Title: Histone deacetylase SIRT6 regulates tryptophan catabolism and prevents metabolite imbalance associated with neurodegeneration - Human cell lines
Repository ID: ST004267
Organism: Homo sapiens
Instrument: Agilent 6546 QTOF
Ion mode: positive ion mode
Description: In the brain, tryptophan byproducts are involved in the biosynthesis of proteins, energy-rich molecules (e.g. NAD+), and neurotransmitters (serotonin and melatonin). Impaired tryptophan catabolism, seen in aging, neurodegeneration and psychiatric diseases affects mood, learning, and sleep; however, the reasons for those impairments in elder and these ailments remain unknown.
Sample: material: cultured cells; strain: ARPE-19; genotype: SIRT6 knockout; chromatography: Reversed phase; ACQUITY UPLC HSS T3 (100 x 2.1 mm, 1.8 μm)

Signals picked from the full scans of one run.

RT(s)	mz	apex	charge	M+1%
120	744.081	9.5e4	1	29
120	175.119	7.0e4	-	-
120	466.013	6.4e4	-	-
120	653.888	6.3e4	1	17
120	867.986	5.7e4	-	-
120	383.535	5.3e4	-	-
120	487.994	5.2e4	-	-
120	206.152	4.6e4	2	24
120	201.159	4.2e4	-	-
120	162.121	2.9e4	-	-
120	219.134	2.9e4	-	-
120	509.977	2.8e4	-	-
120	925.944	2.7e4	-	-
120	222.028	2.0e4	-	-
120	869.984	1.9e4	-	-
121	206.055	1.6e5	1	7
121	129.102	1.1e5	-	-
121	150.112	3.9e4	-	-
121	120.065	3.8e4	-	-
121	713.844	2.0e4	-	-
121	551.935	1.9e4	-	-
122	170.117	1.3e5	-	-
122	196.865	1.1e5	-	-
122	229.118	7.6e4	-	-
122	242.063	7.2e4	-	-
122	169.058	5.1e4	-	-
122	606.919	4.1e4	-	-
122	218.987	3.5e4	-	-
122	174.087	3.2e4	-	-
122	279.229	3.2e4	-	-
122	711.847	3.1e4	-	-
122	432.693	2.7e4	-	-
122	197.006	2.4e4	-	-
122	370.740	2.2e4	-	-
123	82.945	1.6e5	-	-
123	198.862	1.1e5	-	-
123	256.820	1.0e5	-	-
123	254.823	8.2e4	-	-
123	98.919	7.8e4	-	-
123	283.070	6.7e4	-	-
123	314.779	6.4e4	-	-
123	192.024	6.2e4	-	-
123	258.817	5.1e4	-	-
123	122.081	4.7e4	-	-
123	142.938	4.6e4	-	-
123	372.737	4.3e4	-	-
123	246.181	4.1e4	-	-
123	206.894	4.0e4	-	-
123	200.859	4.0e4	-	-
123	312.782	3.9e4	-	-
123	316.776	3.9e4	-	-
123	164.920	3.8e4	-	-
123	374.735	3.5e4	-	-
123	272.794	3.3e4	-	-
123	640.854	3.1e4	-	-
123	142.900	3.1e4	-	-
123	430.696	3.0e4	-	-
123	102.091	2.9e4	-	-
123	212.839	2.7e4	-	-
123	214.836	2.5e4	-	-
123	112.896	2.4e4	-	-
123	270.797	2.3e4	-	-
123	307.260	2.2e4	-	-
123	249.982	2.1e4	-	-
123	271.964	2.1e4	-	-
123	330.753	2.0e4	-	-
123	318.969	2.0e4	-	-
123	191.040	1.9e4	-	-
123	488.654	1.9e4	-	-
123	490.651	1.8e4	-	-
125	233.042	1.3e5	-	-
125	148.004	8.6e4	-	-
125	188.176	7.7e4	1	11
125	150.077	7.6e4	-	-
125	211.144	5.8e4	-	-
125	275.026	5.5e4	-	-
125	347.024	4.4e4	-	-
125	620.934	3.9e4	-	-
125	263.027	3.9e4	-	-
125	169.986	3.9e4	-	-
125	126.055	3.2e4	-	-
125	369.007	3.0e4	-	-
125	397.131	2.8e4	-	-
125	148.935	2.8e4	-	-
125	399.145	2.7e4	-	-
125	154.880	2.7e4	-	-
125	261.011	2.6e4	-	-
125	264.014	2.6e4	-	-
125	208.891	2.5e4	-	-
125	151.035	2.5e4	-	-
125	269.160	2.4e4	-	-
125	618.872	2.1e4	-	-
125	222.879	2.1e4	-	-
126	216.030	1.5e5	-	-
126	282.048	1.2e5	-	-
126	634.052	1.1e5	-	-
126	189.073	8.1e4	-	-
126	176.037	3.2e4	-	-
126	90.976	3.0e4	-	-
126	260.142	2.6e4	-	-
126	147.113	2.1e4	-	-
126	248.076	2.1e4	-	-
127	196.073	1.3e5	-	-
127	164.070	1.2e5	1	21
127	612.070	1.1e5	1	18
127	260.197	6.8e4	-	-
127	291.106	6.8e4	-	-
127	130.602	6.5e4	-	-
127	590.088	5.9e4	-	-
127	218.055	5.9e4	-	-
127	154.047	4.8e4	-	-
127	152.070	3.2e4	-	-
127	188.128	2.7e4	-	-
127	245.112	2.4e4	-	-
127	132.065	2.2e4	-	-
127	277.102	2.0e4	-	-
128	157.011	1.1e5	-	-
128	178.993	7.0e4	-	-
128	737.059	5.2e4	-	-
128	286.139	4.6e4	-	-
128	586.031	3.6e4	-	-
128	776.066	2.9e4	-	-
130	708.580	1.6e5	-	-
130	702.071	1.3e5	-	-
130	542.067	7.5e4	-	-
130	191.048	7.2e4	-	-
130	564.049	7.1e4	-	-
130	705.075	6.8e4	-	-
130	694.084	6.6e4	-	-
130	343.552	6.2e4	-	-
130	716.066	5.1e4	-	-
130	724.053	4.3e4	-	-
130	784.065	2.3e4	-	-
130	354.543	2.1e4	-	-
130	811.112	2.0e4	-	-
131	192.032	1.1e5	-	-
131	162.076	9.8e4	-	-
131	356.185	8.1e4	-	-
132	130.086	1.1e5	-	-
132	200.176	1.0e5	1	12
132	119.083	6.4e4	-	-
132	158.117	6.0e4	-	-
132	280.139	4.8e4	-	-
132	245.077	4.4e4	-	-
132	228.098	3.5e4	-	-
133	405.209	1.2e5	-	-
133	247.129	1.2e5	1	14
133	168.065	1.0e5	-	-
133	148.043	9.4e4	-	-
133	102.128	7.4e4	-	-
133	288.203	7.3e4	-	-
133	247.140	7.0e4	-	-
133	189.087	6.5e4	-	-
133	202.180	6.4e4	-	-
133	950.252	5.1e4	-	-
133	282.119	4.8e4	-	-
133	439.155	3.6e4	-	-
133	119.097	3.2e4	-	-
133	172.040	3.0e4	-	-
133	422.175	2.7e4	-	-
133	193.065	2.6e4	-	-
133	375.197	2.4e4	-	-
133	286.248	2.3e4	-	-
135	612.181	1.5e5	-	-
135	470.143	1.5e5	1	24
135	136.076	1.5e5	-	-
135	137.046	1.5e5	-	-
135	320.091	1.4e5	1	15
135	357.129	1.4e5	-	-
135	450.161	1.4e5	-	-
135	104.053	1.3e5	-	-
135	219.097	1.2e5	-	-
135	591.182	1.1e5	-	-
135	175.108	1.0e5	-	-
135	667.166	9.7e4	1	27
135	215.139	9.6e4	-	-
135	179.048	9.4e4	-	-
135	278.124	8.2e4	-	-
135	262.128	7.1e4	-	-
135	233.149	7.1e4	-	-
135	260.160	6.8e4	-	-
135	503.150	6.3e4	-	-
135	129.052	6.3e4	-	-
135	246.145	6.1e4	-	-
135	363.154	5.9e4	-	-
135	297.057	5.9e4	-	-
135	183.113	5.7e4	-	-
135	311.123	5.4e4	-	-
135	486.171	5.0e4	-	-
135	385.128	4.7e4	-	-
135	627.174	4.7e4	-	-
135	208.064	4.7e4	-	-
135	192.102	4.3e4	-	-
135	227.139	3.8e4	-	-
135	308.337	3.7e4	-	-
135	183.094	3.4e4	-	-
135	430.229	2.9e4	-	-
135	158.045	2.8e4	-	-
135	366.132	2.8e4	-	-
135	56.049	2.6e4	-	-
